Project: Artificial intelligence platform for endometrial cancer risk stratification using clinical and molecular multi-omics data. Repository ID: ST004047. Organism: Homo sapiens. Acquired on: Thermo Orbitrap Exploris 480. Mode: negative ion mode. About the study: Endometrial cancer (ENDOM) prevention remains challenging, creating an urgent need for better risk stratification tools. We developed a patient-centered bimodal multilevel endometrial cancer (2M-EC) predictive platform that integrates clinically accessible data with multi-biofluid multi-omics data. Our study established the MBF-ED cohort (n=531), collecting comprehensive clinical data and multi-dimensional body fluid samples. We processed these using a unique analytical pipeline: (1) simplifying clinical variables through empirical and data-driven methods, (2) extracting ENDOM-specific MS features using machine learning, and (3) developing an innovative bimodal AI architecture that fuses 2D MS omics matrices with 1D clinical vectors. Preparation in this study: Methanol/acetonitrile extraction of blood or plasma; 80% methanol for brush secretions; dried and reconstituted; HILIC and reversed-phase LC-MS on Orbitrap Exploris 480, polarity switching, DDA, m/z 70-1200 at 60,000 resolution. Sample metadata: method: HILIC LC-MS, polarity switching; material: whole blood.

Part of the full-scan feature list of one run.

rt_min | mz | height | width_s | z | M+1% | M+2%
6.80 | 468.985 | 2.7e6 | 18 | - | - | -
6.80 | 280.979 | 2.5e6 | 7 | - | - | -
6.80 | 608.991 | 2.5e6 | 5 | - | - | -
6.80 | 690.993 | 1.9e6 | 8 | - | - | -
6.80 | 1079.493 | 1.5e6 | 13 | 2 | 84 | -
6.80 | 891.527 | 1.4e6 | 9 | - | - | -
6.80 | 356.979 | 1.3e6 | 8 | - | - | -
6.80 | 915.992 | 1.3e6 | 3 | - | - | -
6.80 | 400.021 | 1.2e6 | 9 | - | - | -
6.80 | 482.024 | 1.2e6 | 7 | - | - | -
6.80 | 109.447 | 1.1e6 | 13 | - | - | -
6.81 | 575.997 | 3.0e6 | 17 | - | - | -
6.81 | 256.091 | 3.0e6 | 7 | - | - | -
6.81 | 780.502 | 2.9e6 | 10 | - | - | -
6.81 | 305.000 | 2.6e6 | 22 | - | - | -
6.81 | 1078.993 | 2.4e6 | 11 | 1 | 53 | -
6.81 | 131.083 | 2.0e6 | 9 | - | - | -
6.81 | 318.018 | 1.9e6 | 5 | - | - | -
6.81 | 997.994 | 1.5e6 | 7 | - | - | -
6.81 | 472.037 | 1.4e6 | 16 | - | - | -
6.81 | 673.027 | 1.4e6 | 14 | - | - | -
6.81 | 705.986 | 1.2e6 | 5 | - | - | -
6.81 | 584.104 | 1.1e6 | 5 | - | - | -
6.81 | 728.032 | 1.1e6 | 6 | - | - | -
6.81 | 132.030 | 1.0e6 | 5 | - | - | -
6.83 | 1008.969 | 5.4e6 | 15 | - | - | -
6.83 | 926.966 | 4.8e6 | 16 | 1 | 24 | -
6.83 | 1082.984 | 3.9e6 | 15 | - | - | -
6.83 | 741.004 | 3.0e6 | 15 | - | - | -
6.83 | 1190.016 | 2.7e6 | 12 | - | - | -
6.83 | 792.483 | 2.3e6 | 10 | - | - | -
6.83 | 885.964 | 1.8e6 | 15 | - | - | -
6.83 | 762.960 | 1.4e6 | 16 | - | - | -
6.83 | 1178.537 | 1.3e6 | 5 | - | - | -
6.83 | 738.955 | 1.1e6 | 14 | - | - | -
6.83 | 1022.015 | 1.1e6 | 3 | - | - | -
6.83 | 338.095 | 9.0e5 | 4 | - | - | -
6.84 | 224.023 | 8.3e6 | 22 | - | - | -
6.84 | 179.056 | 5.3e6 | 8 | - | - | -
6.84 | 697.997 | 5.0e6 | 14 | 2 | 42 | -
6.84 | 832.983 | 4.4e6 | 15 | - | - | -
6.84 | 591.024 | 3.4e6 | 17 | - | - | -
6.84 | 778.992 | 2.1e6 | 27 | - | - | -
6.84 | 860.995 | 1.7e6 | 16 | - | - | -
6.84 | 668.977 | 1.6e6 | 15 | - | - | -
6.84 | 1074.998 | 1.6e6 | 11 | - | - | -
6.84 | 161.046 | 1.1e6 | 32 | - | - | -
6.84 | 666.106 | 1.1e6 | 4 | - | - | -
6.84 | 614.986 | 1.0e6 | 15 | - | - | -
6.85 | 419.053 | 7.1e6 | 6 | - | - | -
6.85 | 750.979 | 3.6e6 | 7 | 1 | 28 | -
6.85 | 996.989 | 3.5e6 | 11 | - | - | -
6.85 | 583.059 | 2.7e6 | 4 | - | - | -
6.85 | 769.059 | 2.7e6 | 6 | - | - | -
6.85 | 1119.994 | 2.4e6 | 11 | - | - | -
6.85 | 951.994 | 2.0e6 | 8 | - | - | -
6.85 | 82.112 | 1.8e6 | 17 | - | - | -
6.85 | 174.088 | 1.5e6 | 8 | - | - | -
6.85 | 956.488 | 1.4e6 | 13 | - | - | -
6.85 | 88.672 | 8.8e5 | 9 | - | - | -
6.85 | 450.988 | 8.6e5 | 3 | - | - | -
6.85 | 1002.983 | 7.4e5 | 5 | - | - | -
6.86 | 509.021 | 8.1e6 | 18 | - | - | -
6.86 | 780.000 | 5.4e6 | 13 | 1 | 26 | -
6.86 | 501.057 | 4.6e6 | 5 | - | - | -
6.86 | 1090.972 | 4.2e6 | 15 | 1 | 48 | -
6.86 | 914.985 | 3.3e6 | 15 | 2 | 56 | -
6.86 | 665.063 | 2.9e6 | 5 | - | - | -
6.86 | 747.065 | 2.1e6 | 3 | 1 | 48 | -
6.86 | 615.994 | 2.1e6 | 10 | - | - | -
6.86 | 997.491 | 1.7e6 | 13 | - | - | -
6.86 | 1086.978 | 1.2e6 | 3 | - | - | -
6.86 | 329.988 | 1.1e6 | 14 | - | - | -
6.86 | 793.021 | 1.0e6 | 3 | - | - | -
6.86 | 748.109 | 8.0e5 | 4 | - | - | -
6.87 | 345.016 | 6.5e6 | 10 | - | - | -
6.87 | 891.024 | 2.7e6 | 11 | - | - | -
6.87 | 239.077 | 2.1e6 | 5 | - | - | -
6.87 | 657.497 | 1.7e6 | 15 | - | - | -
6.87 | 502.100 | 1.7e6 | 7 | - | - | -
6.87 | 851.063 | 1.6e6 | 8 | - | - | -
6.87 | 209.004 | 1.6e6 | 17 | - | - | -
6.87 | 242.080 | 1.6e6 | 7 | - | - | -
6.87 | 420.098 | 1.3e6 | 6 | - | - | -
6.87 | 667.060 | 1.0e6 | 4 | - | - | -
6.87 | 1063.018 | 9.3e5 | 4 | - | - | -
6.87 | 374.015 | 6.2e5 | 7 | - | - | -
6.88 | 141.026 | 2.8e6 | 27 | - | - | -
6.88 | 76.257 | 6.0e5 | 11 | - | - | -
6.89 | 1017.021 | 2.3e6 | 6 | - | - | -
6.89 | 888.990 | 1.4e6 | 19 | - | - | -
6.89 | 947.031 | 1.3e6 | 5 | - | - | -
6.89 | 1052.998 | 1.2e6 | 5 | - | - | -
6.89 | 1075.066 | 7.6e5 | 5 | - | - | -
6.90 | 991.058 | 7.3e6 | 5 | 1 | 42 | 29
6.90 | 141.010 | 6.4e6 | 18 | - | - | -
6.90 | 1097.023 | 5.4e6 | 5 | 1 | 39 | 30
6.90 | 1073.061 | 3.2e6 | 5 | - | - | -
6.90 | 1179.025 | 3.1e6 | 5 | 1 | 42 | 32
6.90 | 1155.064 | 2.1e6 | 5 | - | - | -
